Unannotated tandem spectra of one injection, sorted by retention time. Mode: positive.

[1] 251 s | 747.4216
385.234 100
386.236 24
325.214 13

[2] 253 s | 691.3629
357.203 100
358.210 38
386.240 18
385.235 16
325.212 13
278.184 11
357.255 10
683.854 10
398.203 10
367.216 9
342.185 9
352.176 9
191.967 9
359.215 9
315.137 8
340.150 8
273.196 8
323.120 8
327.183 8
614.809 8
227.180 8
344.228 8

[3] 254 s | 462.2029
385.236 100
185.129 17
387.171 16
383.218 15
261.073 13
454.489 12
151.969 12
210.072 12
223.105 11
189.100 11
206.089 11
386.235 11
201.142 11
303.157 10
257.110 10
197.138 10
161.136 9
193.099 9
373.145 9
402.215 9
459.256 9
446.297 9

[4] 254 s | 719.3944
357.202 100
353.173 27
358.209 25
385.236 25
359.219 21
398.204 16
387.257 13
354.172 13
222.764 12
355.187 12
372.216 11
325.211 11
707.901 11
386.246 10
265.163 10
345.229 10
447.896 10
311.159 9
279.081 9
406.205 9
161.098 9
168.081 9

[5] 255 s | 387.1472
261.075 100
385.233 49
262.075 14
347.184 11
385.173 10
206.056 10
327.152 9
370.177 8
259.098 7
263.085 7
353.169 7
181.087 7
384.224 6
259.073 6
327.225 6
279.081 5
219.065 5
234.055 5
369.173 5
325.211 5
355.244 5
298.117 5

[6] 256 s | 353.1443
168.079 100
351.214 66
169.083 26
153.056 16
143.086 12
225.085 10
268.133 9
183.068 9
326.091 9
145.104 9
333.202 8
157.106 8
215.106 8
231.178 8
113.061 8
135.116 8
219.174 7
267.159 7
148.116 7
93.068 7
111.080 7
231.117 7

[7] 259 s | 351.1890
168.078 100
349.201 49
153.053 29
223.096 25
237.114 18
169.083 17
224.101 14
139.073 9
179.070 8
335.157 8
277.120 8
125.058 7
315.192 7
221.109 6
203.137 6
313.173 6
117.079 5
231.117 5
226.102 5
149.093 5
233.169 5
325.204 5

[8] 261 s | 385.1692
366.264 100
221.150 70
383.214 58
348.254 31
367.272 28
382.207 27
286.118 25
326.212 24
144.106 22
355.857 20
222.155 20
383.262 19
362.947 19
292.223 19
285.173 18
368.204 18
382.166 18
147.120 17
340.246 17
237.120 17
290.204 17
299.160 17

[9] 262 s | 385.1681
366.263 100
367.269 38
167.143 37
383.224 32
144.101 30
382.208 25
292.226 24
223.159 24
226.105 23
383.271 22
191.034 22
325.213 21
297.183 18
348.250 18
310.114 18
180.991 17
299.014 16
344.173 16
255.950 16
309.977 16
99.083 16
332.213 16

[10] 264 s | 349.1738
168.078 100
315.196 78
316.201 39
153.054 37
223.098 29
347.218 27
169.082 26
347.251 23
331.189 18
333.211 16
197.078 13
317.203 13
163.074 12
173.099 12
125.059 12
213.160 12
297.156 11
134.058 10
271.173 9
231.120 9
221.118 9
131.088 9

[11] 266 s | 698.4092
364.246 100
353.174 35
365.250 22
354.168 17
350.217 10
389.201 9
363.223 8
434.205 8
587.090 7
669.391 7
372.144 7
199.114 7
277.097 7
386.237 7
272.152 6
311.216 6
316.892 6
294.208 6
357.195 6
395.283 6
301.176 6
342.135 6

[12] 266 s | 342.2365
324.253 100
140.108 62
158.116 46
186.148 36
340.248 36
169.125 30
139.110 29
325.253 19
296.226 17
141.112 15
340.197 15
188.163 12
98.099 12
267.235 12
121.102 11
255.098 11
322.670 11
218.130 10
320.700 10
97.069 10
177.119 10
259.124 10

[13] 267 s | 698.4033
364.246 100
365.249 23
353.174 22
357.199 10
452.286 8
346.247 8
363.201 8
169.083 7
293.137 7
330.902 7
366.192 7
385.233 7
368.170 7
423.124 7
135.084 7
125.059 7
275.104 7
287.213 7
166.078 7
332.213 7
368.201 7
354.175 6

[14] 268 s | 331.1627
245.116 100
205.084 91
329.241 47
206.084 43
329.145 27
181.089 24
204.113 24
133.061 24
205.121 23
164.083 23
203.118 20
177.090 20
246.114 20
290.211 20
106.080 19
185.143 18
213.129 18
313.182 18
317.239 18
191.109 17
123.080 17
167.073 16

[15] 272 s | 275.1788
273.186 100
239.180 88
131.087 48
117.068 46
123.115 39
159.116 38
161.130 38
237.169 37
185.134 36
145.101 36
105.072 34
133.102 34
173.137 33
211.147 33
195.095 32
240.179 31
258.202 30
135.116 30
212.150 30
143.083 27
121.101 26
191.106 25

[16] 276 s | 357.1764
355.188 100
154.132 69
251.053 64
269.069 59
236.988 55
261.116 55
187.111 54
113.094 52
143.034 52
147.122 52
339.197 52
139.043 49
191.149 48
195.175 48
198.088 48
295.994 48
209.910 47
255.079 47
305.082 47
296.231 46
175.049 44
273.183 43

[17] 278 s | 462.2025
459.220 100
385.234 87
223.109 78
420.325 65
128.074 61
301.358 59
326.925 59
341.142 59
436.691 54
412.260 53
323.932 52
424.205 51
425.764 51
445.172 51
326.243 49
123.080 48
188.026 48
276.157 48
300.113 48
329.199 48
365.191 47
191.144 46

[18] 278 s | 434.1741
357.201 100
358.208 47
369.175 38
191.105 35
261.136 28
417.190 26
170.083 24
214.915 23
338.882 23
359.215 23
211.991 22
164.071 22
171.024 22
347.173 21
173.065 20
332.181 20
376.180 20
133.064 19
341.241 19
278.178 19
413.206 19
144.980 18

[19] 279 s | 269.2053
251.200 100
173.132 98
187.150 87
147.118 55
199.148 45
171.116 44
119.089 41
185.133 38
227.180 37
213.162 36
143.085 32
189.164 32
133.099 29
109.101 28
135.113 28
197.130 27
161.130 26
228.187 25
137.134 24
105.078 22
168.109 21
131.085 21

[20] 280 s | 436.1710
434.209 100
301.217 12
357.199 10
176.068 9
131.097 8
274.062 7
295.194 7
418.185 7
295.119 7
176.111 7
222.132 7
307.188 7
215.186 6
178.131 6
156.092 6
289.148 6
135.082 6
374.214 6
375.239 6
399.394 6
416.198 6
216.074 6

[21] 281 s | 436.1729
434.208 100
416.196 22
176.075 15
357.204 12
420.235 10
313.976 8
261.112 8
332.196 8
359.230 8
354.169 8
373.183 8
421.255 7
210.115 7
227.177 7
400.170 7
148.004 7
333.211 7
355.189 7
263.116 7
257.122 7
317.198 6
360.213 6

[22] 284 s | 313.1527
130.087 100
311.175 56
293.207 53
311.205 51
265.261 50
98.974 47
231.965 47
194.961 46
237.151 46
244.178 45
265.183 45
229.083 44
131.087 43
131.106 43
147.117 43
185.151 43
200.101 42
283.194 42
161.098 41
184.091 41
199.106 41
149.059 40

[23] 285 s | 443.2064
383.219 100
384.223 26
401.228 16
341.206 12
323.199 11
324.202 11
440.284 10
322.223 10
285.149 9
441.139 8
383.314 8
369.171 8
263.165 7
362.224 7
354.229 7
373.203 7
161.095 6
285.123 6
185.100 6
202.174 6
229.200 6
392.199 6

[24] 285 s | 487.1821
443.242 100
444.244 66
383.221 35
445.248 20
484.300 13
468.684 12
384.220 11
446.255 11
485.333 10
476.212 10
485.230 10
226.080 10
136.122 9
255.215 9
175.154 9
158.152 8
184.114 8
381.209 8
385.237 8
304.079 8
463.252 8
401.242 8

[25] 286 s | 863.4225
443.238 100
444.245 46
383.220 33
384.215 23
439.286 22
440.282 20
477.190 14
402.246 14
337.148 13
445.252 12
389.889 11
661.226 11
248.183 11
197.089 10
251.195 9
297.029 9
472.296 9
665.273 9
487.219 9
373.195 9
444.286 9
406.263 9

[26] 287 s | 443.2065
383.221 100
384.222 11
401.232 9
323.196 7
385.225 7
440.281 7
324.204 6
202.135 6
273.292 6
281.179 5
279.194 5
441.301 5
147.120 5
116.022 5
123.078 5
133.100 5
191.108 5
401.078 5
161.088 5
375.143 5
196.919 4
222.138 4

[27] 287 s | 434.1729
416.194 100
301.215 93
190.061 92
176.068 86
417.199 74
388.245 68
315.201 66
227.182 61
316.155 57
417.310 56
125.139 54
393.015 54
121.066 53
202.053 50
230.881 50
152.035 48
201.129 47
216.077 47
260.137 47
115.034 46
213.131 46
370.246 46

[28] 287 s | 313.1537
131.090 100
293.212 75
98.972 59
282.692 55
201.163 50
183.072 47
200.157 46
195.133 44
237.120 44
311.268 43
311.212 42
209.070 40
143.084 38
158.991 37
195.003 37
294.224 37
199.117 35
175.017 35
183.016 34
195.067 34
201.121 34
130.083 33

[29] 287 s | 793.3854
443.237 100
383.218 84
373.196 44
375.129 34
444.243 29
323.200 27
190.061 26
374.205 19
446.230 15
385.230 13
376.131 13
384.221 13
487.229 12
195.136 12
377.132 12
440.284 10
371.119 10
445.243 10
216.159 10
371.192 10
293.167 9
254.126 9

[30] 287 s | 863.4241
443.240 100
383.221 60
444.243 35
384.228 24
401.232 18
441.285 16
323.195 15
445.242 14
440.285 14
439.279 14
446.219 11
511.224 10
442.304 10
161.136 8
488.222 8
301.221 8
447.195 8
487.238 8
428.972 8
488.327 7
239.177 7
365.114 7

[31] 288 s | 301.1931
283.200 100
171.118 58
201.164 56
157.099 47
229.199 38
173.134 38
119.085 37
273.220 36
227.145 36
189.164 35
241.152 35
109.099 34
143.094 34
159.120 33
133.103 33
203.144 32
213.174 30
241.201 30
135.120 29
255.136 29
228.153 28
147.116 27

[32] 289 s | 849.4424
434.206 100
429.261 71
443.239 43
435.206 38
369.241 27
383.221 26
323.198 25
430.263 23
436.199 19
462.249 16
444.245 16
461.259 15
503.202 12
427.304 11
847.556 11
218.929 11
445.254 11
438.233 11
498.385 11
234.925 11
132.988 10
149.059 10

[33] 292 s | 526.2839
173.079 100
443.250 65
271.066 53
179.075 49
404.080 48
499.167 48
108.019 46
447.092 46
504.247 46
486.206 44
313.166 44
133.969 43
227.058 43
447.176 42
167.069 40
223.136 40
175.133 40
264.002 39
121.101 38
251.132 38
462.215 38
223.097 36

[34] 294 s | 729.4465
376.246 100
377.249 40
377.132 24
375.135 23
166.085 13
376.136 12
378.249 12
379.138 5
381.206 5
296.125 4

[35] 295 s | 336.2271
144.103 100
208.103 95
109.100 71
271.089 67
334.211 64
142.085 49
194.126 46
234.145 46
159.122 44
334.017 43
195.169 42
119.094 42
334.287 42
199.111 41
121.101 40
258.279 40
318.665 40
319.127 40
275.210 39
315.197 39
122.106 38
153.047 38

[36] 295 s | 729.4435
376.246 100
377.248 31
375.134 12
377.127 9
166.084 7

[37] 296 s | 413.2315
373.199 100
374.201 44
245.081 21
337.187 9
375.209 7
356.196 6
391.213 6
373.038 5
376.239 5
257.205 5
163.071 4
245.174 4
315.218 4
150.093 4
353.686 4
199.122 4
218.053 4
337.250 4
372.147 4
392.230 4
204.083 4
227.150 4

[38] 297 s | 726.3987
376.246 100
377.248 23
375.131 11
373.199 10
166.084 5
374.203 5
377.128 5

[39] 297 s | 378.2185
376.246 100
166.083 12
168.078 9
223.096 4
222.113 4

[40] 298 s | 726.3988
376.246 100
377.249 21
375.131 12
373.199 8

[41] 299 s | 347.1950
223.096 100
318.217 20
221.119 18
163.076 16
191.072 14
135.080 9
121.066 9
205.089 9
165.053 8
345.244 8
165.097 7
181.088 6
316.208 6
293.183 6
109.063 6
149.099 6
168.076 6
177.091 5
189.087 5
319.188 5
164.085 5
175.072 5

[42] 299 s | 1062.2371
376.245 100
377.248 23
709.060 18
710.078 10
375.131 8
500.240 7
378.244 7
710.131 7
378.133 6
707.068 6
373.118 6
627.151 5
708.080 5
377.129 4
392.226 4

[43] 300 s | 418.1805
374.205 100
161.098 58
375.199 42
150.027 40
339.241 39
357.201 39
197.128 37
211.016 37
337.353 37
373.198 36
297.224 35
348.159 35
201.163 34
390.168 34
109.099 33
195.086 33
208.095 33
149.023 32
244.094 32
339.197 32
393.216 32
333.204 32

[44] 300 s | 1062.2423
376.245 100
377.250 31
375.134 25
376.137 10
377.128 9
709.067 9
375.235 7
310.966 6
707.067 6
378.131 6
245.087 6
359.095 5
378.252 5
557.149 5
723.768 5
251.103 5
1019.061 5
373.136 5
373.224 4
559.194 4
709.112 4
279.194 4

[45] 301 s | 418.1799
382.234 100
375.204 68
137.022 44
189.021 43
415.293 42
188.092 40
135.082 38
177.116 37
300.037 37
415.227 37
266.019 34
349.386 34
226.953 33
294.825 33
322.251 33
336.258 33
180.118 33
149.023 32
220.067 32
242.130 32
377.248 32
411.077 32

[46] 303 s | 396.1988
364.203 100
197.075 32
365.208 31
366.200 26
214.097 14
196.088 10
245.075 9
236.166 8
315.197 7
180.140 7
215.100 7
198.081 7
161.097 7
199.070 7
143.084 7
367.201 7
318.200 7
216.094 6
178.126 6
310.160 6
317.203 6
151.107 5

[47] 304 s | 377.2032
223.098 100
221.117 28
375.216 27
375.133 23
344.235 18
224.103 16
280.229 15
145.095 14
163.076 13
374.235 13
168.078 12
206.091 11
288.144 10
303.198 10
189.133 10
97.106 9
209.150 9
360.215 9
230.071 9
305.141 9
222.117 8
166.085 8

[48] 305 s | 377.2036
223.095 100
375.223 63
168.082 59
374.231 58
318.180 40
227.186 32
195.173 30
373.205 27
163.075 26
181.083 23
358.149 22
344.229 21
243.078 19
285.199 18
144.975 18
208.109 18
299.110 18
156.104 18
196.183 18
296.203 18
355.001 17
183.113 17

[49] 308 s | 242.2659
195.078 100
154.028 96
183.043 87
180.177 81
177.196 80
131.004 79
179.004 79
180.094 79
202.138 79
221.127 74
101.955 73
127.042 71
174.058 71
209.191 71
199.999 69
192.061 67
218.106 67
211.062 66
167.074 64
95.045 63
115.977 63
125.132 61

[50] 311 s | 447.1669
292.191 100
411.227 97
152.071 52
314.169 43
153.050 40
135.041 36
428.284 36
217.093 33
253.138 31
295.181 29
395.195 28
272.109 27
317.257 27
428.177 27
133.036 26
177.116 26
303.129 26
124.076 25
275.097 25
405.798 24
183.186 24
249.077 24

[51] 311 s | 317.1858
315.224 100
315.193 95
208.108 56
229.193 50
242.281 35
179.074 34
105.072 30
263.152 29
241.206 25
153.052 25
175.120 23
154.127 21
152.081 21
138.082 21
149.059 21
207.107 20
274.919 20
309.194 20
139.078 19
142.065 19
274.177 19
149.135 19

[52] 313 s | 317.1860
315.199 100
125.057 23
208.110 20
171.133 18
249.932 17
299.204 17
141.984 17
131.084 16
259.165 16
242.281 15
105.066 15
207.107 15
281.192 15
191.105 15
279.237 15
315.147 15
123.131 14
193.084 14
133.099 14
161.131 14
179.070 14
189.097 14

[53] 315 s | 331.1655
299.165 100
205.084 77
149.059 60
300.164 57
168.135 56
175.109 55
168.078 53
292.230 52
245.112 48
121.064 43
131.084 43
133.067 43
196.102 42
193.085 41
197.085 41
165.062 41
201.058 40
299.210 40
129.073 37
181.107 35
119.083 34
162.066 33

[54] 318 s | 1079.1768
353.172 100
354.177 31
751.105 10
355.180 9
669.143 7
749.079 7
752.075 6
242.177 5
301.186 5
406.812 5
863.250 5
1077.483 4
354.235 4

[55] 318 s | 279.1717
277.214 100
137.136 65
263.000 57
161.103 55
117.072 54
208.139 54
223.182 54
163.156 52
173.137 51
213.925 49
93.067 48
175.145 47
107.086 46
218.106 46
138.095 45
149.015 45
163.107 45
165.166 44
133.096 43
221.235 43
223.067 43
237.025 43

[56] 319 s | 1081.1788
353.173 100
354.176 40
354.235 17
355.179 12
355.244 11
749.065 8
751.083 6
301.187 5
609.119 5
610.136 5
206.120 4
223.147 4
397.195 4
768.061 4
481.218 4

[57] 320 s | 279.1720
277.217 100
193.120 58
161.095 57
173.133 56
209.153 56
107.087 52
196.144 49
171.112 46
195.912 46
95.085 45
137.135 44
215.181 42
157.033 38
196.013 38
222.022 37
159.119 36
179.174 34
212.202 33
244.897 33
117.072 31
242.211 31
206.194 31

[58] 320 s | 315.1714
313.206 100
168.077 94
215.143 87
133.100 84
105.071 59
209.121 59
299.059 59
119.085 57
147.117 57
161.103 57
158.966 56
158.933 55
145.188 54
243.023 54
144.104 53
215.073 53
299.183 53
129.066 52
133.066 52
139.040 51
205.086 51
217.120 51

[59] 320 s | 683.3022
353.173 100
354.240 34
354.173 21
355.185 7
619.271 4
245.118 4
387.250 4
623.258 4
315.190 4
352.969 4

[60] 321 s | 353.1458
154.123 100
293.206 35
337.267 27
308.220 27
295.159 23
351.250 21
203.103 21
161.090 18
313.167 18
351.221 18
177.164 17
185.072 17
233.105 17
262.156 16
318.219 16
351.170 16
313.938 16
332.732 14
165.100 14
329.140 13
153.091 13
305.176 13

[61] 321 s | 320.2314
318.214 100
277.216 76
207.109 65
97.991 57
161.098 54
271.074 54
297.200 47
151.072 46
145.110 44
149.129 44
125.052 43
153.057 42
241.107 42
169.084 41
154.056 40
155.082 40
255.050 39
283.104 39
305.176 39
141.073 37
160.130 37
278.131 37

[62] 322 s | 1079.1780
354.241 100
355.243 39
353.172 30
751.080 20
749.081 17
669.152 15
609.128 12
355.193 11
354.171 9
752.083 9
241.159 8
365.183 7
750.072 6
287.027 6
301.171 6
227.151 6
610.140 6
222.141 6
279.178 5
420.896 5
217.123 5
272.256 5

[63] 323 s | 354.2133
279.190 100
154.121 93
313.166 52
157.103 47
319.262 40
311.132 32
159.129 30
323.159 30
270.146 29
261.094 28
274.230 26
293.236 26
225.110 26
231.103 26
153.989 25
294.220 25
329.145 25
336.266 25
143.089 24
160.125 24
292.112 24
305.152 24

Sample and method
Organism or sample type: Cyanobacteria
MS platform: maXis
Preparation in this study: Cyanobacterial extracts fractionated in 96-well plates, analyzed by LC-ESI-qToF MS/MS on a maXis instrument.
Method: LC-ESI-qToF MS/MS, maXis
Project: Cyanobacteria
